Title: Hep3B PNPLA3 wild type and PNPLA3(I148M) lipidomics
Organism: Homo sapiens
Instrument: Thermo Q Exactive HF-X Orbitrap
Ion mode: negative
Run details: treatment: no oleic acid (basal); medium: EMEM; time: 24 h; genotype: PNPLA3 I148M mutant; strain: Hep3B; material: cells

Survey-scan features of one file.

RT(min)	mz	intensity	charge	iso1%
24.13	693.6524	3.5e4	-	-
24.15	721.5861	4.9e4	-	-
24.16	657.4746	7.8e4	-	-
24.18	629.4431	6.2e4	-	-
24.18	1097.8597	4.0e4	-	-
24.18	1142.8455	3.4e4	-	-
24.19	231.9853	3.6e4	-	-
24.21	720.5902	6.8e4	-	-
24.21	265.1479	5.1e4	-	-
24.21	825.6321	4.0e4	-	-
24.24	1013.8777	3.7e4	-	-
24.25	793.6292	2.8e5	-	-
24.25	737.5804	1.2e5	1	54
24.25	695.6557	7.9e4	-	-
24.25	764.6080	3.8e4	-	-
24.27	528.4701	2.3e5	-	-
24.27	781.6078	6.3e4	1	54
24.27	249.0349	3.9e4	-	-
24.27	779.7475	3.4e4	-	-
24.28	841.6270	4.9e4	-	-
24.28	451.4156	3.8e4	-	-
24.30	426.4035	7.7e4	-	-
24.30	582.5307	6.5e4	-	-
24.33	744.5989	1.0e5	-	-
24.33	497.4580	3.4e4	-	-
24.34	709.6464	2.8e5	-	-
24.34	611.5624	2.0e5	-	-
24.34	556.5020	1.7e5	-	-
24.34	500.4387	1.4e5	-	-
24.34	727.6003	1.2e5	1	57
24.34	714.6237	1.0e5	-	-
24.34	249.0310	5.4e4	-	-
24.34	742.9225	3.8e4	-	-
24.34	622.6226	3.6e4	-	-
24.36	541.4848	1.1e5	-	-
24.36	248.9450	7.5e4	-	-
24.36	640.5956	7.1e4	-	-
24.36	204.0410	4.3e4	-	-
24.36	615.5029	3.8e4	-	-
24.36	469.9132	3.4e4	-	-
24.37	610.5616	8.0e4	-	-
24.37	1007.8973	5.4e4	-	-
24.37	724.6888	4.5e4	-	-
24.39	703.5905	4.6e4	-	-
24.39	683.6049	3.6e4	-	-
24.40	248.9481	4.7e4	-	-
24.42	249.0342	4.3e4	-	-
24.42	1008.9003	3.7e4	-	-
24.42	740.8472	3.6e4	-	-
24.43	816.6072	4.0e4	-	-
24.43	810.9099	3.5e4	-	-
24.46	824.6265	3.9e4	-	-
24.48	769.5703	1.3e5	-	-
24.48	763.6045	1.2e5	-	-
24.48	714.8443	3.7e4	-	-
24.49	799.6096	1.1e5	-	-
24.49	214.5026	7.6e4	-	-
24.51	685.5059	5.3e4	-	-
24.54	710.6498	1.5e5	-	-
24.54	815.5623	6.0e4	-	-
24.54	248.9450	4.8e4	-	-
24.54	713.5376	4.4e4	-	-
24.54	658.4777	3.7e4	-	-
24.55	248.9725	2.3e5	-	-
24.55	1142.8459	5.2e4	1	39
24.55	650.6541	3.4e4	-	-
24.57	687.4852	3.6e4	-	-
24.61	214.4995	6.2e4	-	-
24.61	716.6165	5.0e4	-	-
24.61	782.6111	3.5e4	-	-
24.64	1008.9010	3.6e4	-	-
24.66	762.6010	2.2e5	-	-
24.66	736.5852	1.4e5	-	-
24.66	742.6322	6.0e4	-	-
24.66	1013.8781	3.9e4	-	-
24.67	860.5905	3.0e5	1	39
24.67	677.5437	6.4e4	-	-
24.67	1017.8373	5.6e4	-	-
24.67	493.4627	3.7e4	-	-
24.69	777.6340	1.2e5	-	-
24.69	226.9110	3.8e4	-	-
24.70	627.5394	3.4e4	-	-
24.70	569.4941	3.4e4	-	-
24.72	748.6190	8.5e4	-	-
24.72	570.5181	3.5e4	-	-
24.73	719.5866	1.2e5	-	-
24.73	757.6463	8.6e4	-	-
24.73	567.5365	3.5e4	-	-
24.75	649.5121	6.6e4	-	-
24.75	329.2333	4.4e4	-	-
24.76	778.6376	5.8e4	-	-
24.78	735.5818	2.8e5	-	-
24.78	770.5743	7.0e4	-	-
24.78	214.5039	6.2e4	-	-
24.79	726.6451	2.9e5	-	-
24.79	248.8856	3.6e4	-	-
24.79	650.5150	3.4e4	-	-
24.81	685.5884	6.8e4	-	-
24.81	796.5907	3.7e4	-	-
24.81	242.9060	3.4e4	-	-
24.82	1095.8532	1.1e5	1	77
24.84	248.9450	4.7e4	-	-
24.85	1079.8582	4.3e4	1	76
24.87	816.5656	3.5e4	-	-
24.88	840.6218	7.5e4	-	-
24.88	857.5711	4.0e4	-	-
24.91	214.5039	6.1e4	-	-
24.93	812.5857	5.3e4	-	-
24.94	557.5025	4.1e4	-	-
24.96	815.6044	1.7e5	-	-
24.97	839.6185	1.2e5	-	-
24.99	229.9369	4.7e4	-	-
24.99	506.9816	4.4e4	-	-
24.99	823.6242	4.0e4	-	-
25.00	232.9301	1.4e5	-	-
25.00	1141.8432	5.7e4	-	-
25.02	204.9399	2.4e5	-	-
25.02	233.9302	2.3e5	-	-
25.02	234.9291	2.2e5	-	-
25.02	238.9319	1.7e5	-	-
25.02	202.9391	1.7e5	-	-
25.02	230.9313	1.7e5	-	-
25.02	216.8792	1.6e5	-	-
25.02	206.9420	1.1e5	-	-
25.02	203.9405	9.5e4	-	-
25.02	860.8488	6.9e4	-	-
25.02	640.9116	5.6e4	-	-
25.02	390.8710	4.5e4	-	-
25.02	260.0356	4.2e4	-	-
25.02	201.9402	4.0e4	-	-
25.03	656.8854	3.1e5	1	11
25.03	222.8778	2.8e5	-	-
25.03	220.8771	2.1e5	-	-
25.03	724.8732	1.8e5	-	-
25.03	219.8783	1.8e5	-	-
25.03	672.8595	1.6e5	-	-
25.03	224.8799	1.5e5	-	-
25.03	288.1399	1.4e5	1	18
25.03	792.8607	1.3e5	-	-
25.03	221.8784	1.3e5	-	-
25.03	740.8471	1.1e5	-	-
25.03	718.8554	9.4e4	-	-
25.03	808.8344	8.1e4	-	-
25.03	702.8787	7.8e4	-	-
25.03	435.8939	7.4e4	-	-
25.03	274.0880	6.1e4	-	-
25.03	216.9806	6.0e4	-	-
25.03	439.8884	5.8e4	-	-
25.03	507.8756	4.4e4	-	-
25.03	854.8298	4.1e4	-	-
25.03	229.0899	3.9e4	-	-
25.03	770.8660	3.5e4	-	-
25.05	468.8964	3.1e5	-	-
25.05	446.9055	2.9e5	1	9
25.05	430.9281	2.7e5	1	19
25.05	514.8928	2.3e5	-	-
25.05	536.8841	2.3e5	-	-
25.05	604.8718	2.2e5	-	-
25.05	582.8800	1.9e5	1	11
25.05	498.9159	1.5e5	1	19
25.05	367.9064	1.4e5	-	-
25.05	566.9032	1.3e5	1	33
25.05	650.8673	1.1e5	-	-
25.05	634.8909	1.1e5	-	-
25.05	530.8669	8.3e4	-	-
25.05	371.9010	7.2e4	-	-
25.05	598.8552	7.1e4	-	-
25.05	666.8421	5.9e4	-	-
25.05	620.8461	5.5e4	-	-
25.05	404.9289	5.4e4	-	-
25.05	552.8581	5.2e4	-	-
25.05	692.8543	5.0e4	-	-
25.05	484.8706	5.0e4	-	-
25.05	786.8424	4.4e4	-	-
25.05	624.8679	4.4e4	-	-
25.05	876.8222	4.4e4	-	-
25.05	688.8338	4.4e4	-	-
25.05	348.8960	4.3e4	-	-
25.05	540.9042	4.3e4	-	-
25.05	300.9200	4.3e4	-	-
25.05	464.8782	3.5e4	-	-
25.06	328.9036	9.1e4	-	-
25.06	260.9162	8.6e4	-	-
25.06	336.9415	8.4e4	-	-
25.06	424.9113	8.2e4	1	44
25.06	326.9047	7.7e4	-	-
25.06	394.8918	7.6e4	-	-
25.06	462.8796	7.5e4	-	-
25.06	628.8730	7.1e4	-	-
25.06	303.9135	6.3e4	-	-
25.06	396.8908	6.0e4	-	-
25.06	560.8859	5.1e4	-	-
25.06	245.9835	4.8e4	-	-
25.06	268.9543	4.8e4	-	-
25.06	472.9169	4.7e4	-	-
25.06	576.8634	4.6e4	-	-
25.06	734.8304	4.3e4	-	-
25.06	214.5000	4.0e4	-	-
25.06	254.9167	3.5e4	-	-
25.08	288.9366	2.4e5	1	18
25.08	272.9591	1.3e5	1	26
25.08	362.8756	9.7e4	1	36
25.08	356.9241	9.5e4	-	-
25.08	492.8984	7.3e4	-	-
25.08	508.8758	4.9e4	-	-
25.08	408.9335	4.8e4	-	-
25.08	340.9462	4.5e4	-	-
25.08	647.4661	4.1e4	1	32
25.08	262.9119	4.1e4	-	-
25.08	246.9597	3.7e4	-	-
25.14	788.5453	5.1e4	-	-
25.16	539.7870	2.8e5	-	-
25.16	511.7919	1.4e5	1	24
25.16	372.9014	1.1e5	-	-
25.16	218.8775	1.1e5	-	-
25.16	348.8591	9.9e4	-	-
25.16	352.8536	9.5e4	-	-
25.16	440.8887	5.7e4	-	-
25.16	557.8334	5.6e4	-	-
25.16	535.7926	5.6e4	-	-
25.16	469.7808	5.0e4	-	-
25.16	804.5767	4.9e4	1	57
25.16	465.7867	4.5e4	-	-
25.16	553.8388	4.3e4	-	-
25.16	660.7093	4.0e4	-	-
25.16	225.8970	3.6e4	-	-
25.18	203.0597	2.0e5	1	10
25.18	256.8738	5.7e4	1	8
25.18	214.8789	5.4e4	-	-
25.18	570.8466	5.0e4	1	14
25.18	673.4816	4.5e4	1	49
25.19	434.8718	8.8e4	1	7
25.19	217.1121	5.8e4	1	11
25.19	502.8594	5.2e4	1	11
25.19	308.9067	3.5e4	-	-
25.21	210.8970	4.5e4	-	-
25.23	232.7636	8.9e4	-	-
25.23	322.8867	7.6e4	-	-
25.23	234.7612	6.5e4	-	-
25.23	230.7661	5.7e4	-	-
25.23	230.9556	4.0e4	-	-
25.23	235.0847	3.4e4	-	-
25.24	242.9943	7.4e4	-	-
25.30	256.9550	4.6e4	-	-
25.61	535.7926	6.0e4	-	-
25.61	390.8709	5.5e4	1	31
25.61	348.8592	5.0e4	-	-
25.61	299.9190	3.6e4	-	-
25.94	390.8709	4.6e4	-	-
26.29	390.8708	3.4e4	-	-
